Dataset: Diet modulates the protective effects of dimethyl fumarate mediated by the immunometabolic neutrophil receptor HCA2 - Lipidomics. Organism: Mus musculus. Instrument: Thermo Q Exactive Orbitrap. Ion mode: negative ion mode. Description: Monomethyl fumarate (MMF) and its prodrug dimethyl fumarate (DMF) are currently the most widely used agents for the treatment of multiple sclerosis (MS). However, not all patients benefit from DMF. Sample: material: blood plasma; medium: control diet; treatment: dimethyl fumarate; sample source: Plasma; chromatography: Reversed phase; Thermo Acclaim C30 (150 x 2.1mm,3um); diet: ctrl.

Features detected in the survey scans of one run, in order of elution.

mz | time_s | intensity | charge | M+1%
1265.5990 | 887 | 4.5e5 | - | -
1131.6291 | 887 | 3.6e5 | - | -
983.6187 | 887 | 3.3e5 | - | -
1143.6396 | 887 | 2.5e5 | - | -
2080.2731 | 887 | 2.1e5 | - | -
1078.6251 | 887 | 1.5e5 | - | -
1072.5981 | 887 | 1.2e5 | - | -
824.6630 | 889 | 5.7e5 | 1 | 63
2686.9712 | 889 | 5.3e5 | 1 | 193
915.6341 | 889 | 5.2e5 | 1 | 65
1659.2394 | 889 | 4.6e5 | 1 | 101
2247.6486 | 889 | 4.4e5 | - | -
2213.6589 | 889 | 4.2e5 | - | -
2754.9539 | 889 | 4.0e5 | 1 | 144
942.6532 | 889 | 3.5e5 | 1 | 40
1727.2276 | 889 | 3.2e5 | - | -
842.6296 | 889 | 3.2e5 | - | -
1003.6045 | 889 | 3.1e5 | - | -
704.5611 | 889 | 3.0e5 | - | -
936.6297 | 889 | 2.5e5 | - | -
1820.3329 | 889 | 2.3e5 | 1 | 98
1657.3387 | 889 | 2.0e5 | - | -
802.5627 | 889 | 1.9e5 | 1 | 62
1795.2149 | 889 | 1.7e5 | - | -
1076.6593 | 889 | 1.7e5 | - | -
1105.8541 | 889 | 1.6e5 | - | -
1005.6182 | 889 | 1.5e5 | - | -
865.6410 | 889 | 1.4e5 | - | -
2678.9382 | 889 | 1.4e5 | - | -
1017.6208 | 889 | 1.3e5 | - | -
1064.6453 | 889 | 1.3e5 | - | -
2662.9635 | 889 | 1.2e5 | - | -
971.6561 | 889 | 1.2e5 | - | -
1037.6772 | 889 | 1.1e5 | - | -
1936.2804 | 889 | 1.1e5 | - | -
2027.2784 | 889 | 8.7e4 | - | -
1576.6276 | 892 | 5.9e5 | 2 | 193
920.6753 | 892 | 5.6e5 | 1 | 46
2213.1538 | 892 | 4.6e5 | - | -
1007.6647 | 892 | 4.1e5 | 1 | 68
1681.3186 | 892 | 3.7e5 | 1 | 75
293.1755 | 892 | 3.4e5 | - | -
987.6332 | 892 | 3.3e5 | 1 | 59
798.5976 | 892 | 3.1e5 | - | -
2086.4466 | 892 | 3.0e5 | - | -
1752.3478 | 892 | 2.4e5 | 1 | 109
1755.3275 | 892 | 2.2e5 | 1 | 96
1823.3150 | 892 | 2.0e5 | 1 | 89
1684.3527 | 892 | 2.0e5 | - | -
1660.3267 | 892 | 2.0e5 | 1 | 117
1687.3501 | 892 | 1.8e5 | - | -
969.6868 | 892 | 1.8e5 | - | -
1807.8268 | 892 | 1.7e5 | - | -
1156.6693 | 892 | 1.7e5 | - | -
1888.3177 | 892 | 1.7e5 | 1 | 114
1957.3135 | 892 | 1.6e5 | - | -
2542.9550 | 892 | 1.6e5 | - | -
1751.3205 | 892 | 1.3e5 | - | -
1204.7863 | 895 | 6.3e5 | - | -
361.1631 | 895 | 4.9e5 | 1 | 38
2295.5715 | 895 | 4.6e5 | - | -
742.5395 | 895 | 4.4e5 | 1 | 53
1679.1142 | 895 | 4.3e5 | 2 | 111
1205.2891 | 895 | 3.6e5 | - | -
1646.1206 | 895 | 3.5e5 | - | -
960.7046 | 895 | 3.4e5 | - | -
1610.6188 | 895 | 3.3e5 | 2 | 253
1713.1035 | 895 | 2.8e5 | 1 | 73
2363.5619 | 895 | 2.5e5 | 1 | 152
1239.2765 | 895 | 2.4e5 | - | -
1729.3160 | 895 | 2.0e5 | 1 | 99
1840.8163 | 895 | 1.9e5 | 2 | 156
650.6098 | 895 | 1.9e5 | - | -
1055.6215 | 895 | 1.9e5 | - | -
1934.2696 | 895 | 1.5e5 | - | -
1796.3042 | 895 | 1.5e5 | 1 | 170
941.6376 | 895 | 1.4e5 | - | -
1123.6083 | 895 | 1.3e5 | - | -
696.6151 | 895 | 1.3e5 | - | -
2366.5738 | 895 | 1.2e5 | - | -
807.6116 | 899 | 5.2e5 | 1 | 49
1198.6180 | 899 | 5.1e5 | 1 | 34
664.5898 | 899 | 5.0e5 | - | -
794.6498 | 899 | 4.2e5 | - | -
1618.8742 | 899 | 3.9e5 | 1 | 76
2079.2775 | 899 | 3.2e5 | - | -
1466.9089 | 899 | 2.9e5 | - | -
1075.6554 | 899 | 2.7e5 | - | -
1266.6021 | 899 | 2.7e5 | - | -
1051.6090 | 899 | 2.6e5 | 1 | 69
798.5643 | 899 | 2.4e5 | - | -
618.5835 | 899 | 2.3e5 | - | -
1010.6379 | 899 | 2.1e5 | 1 | 63
996.6604 | 899 | 1.9e5 | - | -
874.5966 | 899 | 1.6e5 | - | -
985.6240 | 899 | 1.3e5 | - | -
1865.2878 | 899 | 1.1e5 | - | -
1071.5908 | 901 | 1.9e5 | - | -
1004.6119 | 901 | 1.9e5 | - | -
1211.6310 | 901 | 1.8e5 | - | -
